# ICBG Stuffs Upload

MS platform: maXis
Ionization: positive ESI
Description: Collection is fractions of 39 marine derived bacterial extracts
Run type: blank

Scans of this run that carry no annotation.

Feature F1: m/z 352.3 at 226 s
224.9[100]
127.8[98]
320.9[86]
201.0[84]
318.9[84]
283.9[80]
183.9[78]
248.9[78]
308.9[76]
185.0[73]

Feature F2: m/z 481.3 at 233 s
481.3[100]
400.9[48]
284.7[43]
379.9[42]
361.8[38]
240.3[32]
301.2[32]
364.5[32]
420.3[31]
341.2[29]

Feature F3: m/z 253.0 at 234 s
235.0[100]
198.9[54]
195.9[36]
235.9[33]
199.9[26]
216.9[26]
67.0[26]
214.9[25]
175.0[24]
218.9[22]

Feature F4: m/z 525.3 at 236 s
525.3[100]
349.0[28]
414.8[25]
525.4[23]
398.4[23]
45.1[21]
452.1[20]
431.9[19]
436.0[19]
234.9[19]

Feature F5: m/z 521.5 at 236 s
358.8[100]
235.5[91]
432.0[88]
507.9[87]
322.0[85]
349.0[84]
342.3[82]
397.0[75]
496.1[74]
477.3[72]

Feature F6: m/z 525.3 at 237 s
525.3[100]
361.0[40]
414.0[40]
232.9[39]
332.9[36]
183.0[35]
358.9[34]
410.8[34]
272.9[32]
341.2[32]

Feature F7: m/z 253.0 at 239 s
235.0[100]
216.9[62]
253.0[56]
180.9[41]
236.9[33]
123.0[31]
97.6[31]
186.9[30]
236.0[29]
198.9[28]

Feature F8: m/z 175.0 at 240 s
175.0[100]
139.0[50]
153.0[44]
134.0[31]
128.0[29]
108.0[28]
123.0[28]
126.0[27]
134.5[27]
139.0[26]

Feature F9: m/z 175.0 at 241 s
157.0[100]
134.0[54]
175.0[42]
60.9[36]
95.9[35]
58.5[29]
134.5[28]
147.0[26]
139.0[24]
132.0[24]

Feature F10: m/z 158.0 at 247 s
134.0[100]
143.0[93]
107.0[57]
125.5[54]
135.0[54]
134.5[51]
125.0[49]
158.0[49]
144.0[46]
130.1[44]

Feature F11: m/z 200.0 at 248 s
157.0[100]
177.0[79]
157.0[79]
175.0[53]
159.0[49]
141.0[48]
139.0[44]
122.9[41]
174.0[34]
139.0[32]

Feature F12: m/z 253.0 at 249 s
234.9[100]
198.9[47]
180.9[38]
198.9[38]
235.9[34]
216.9[31]
196.9[23]
253.0[23]
123.1[22]
114.9[22]
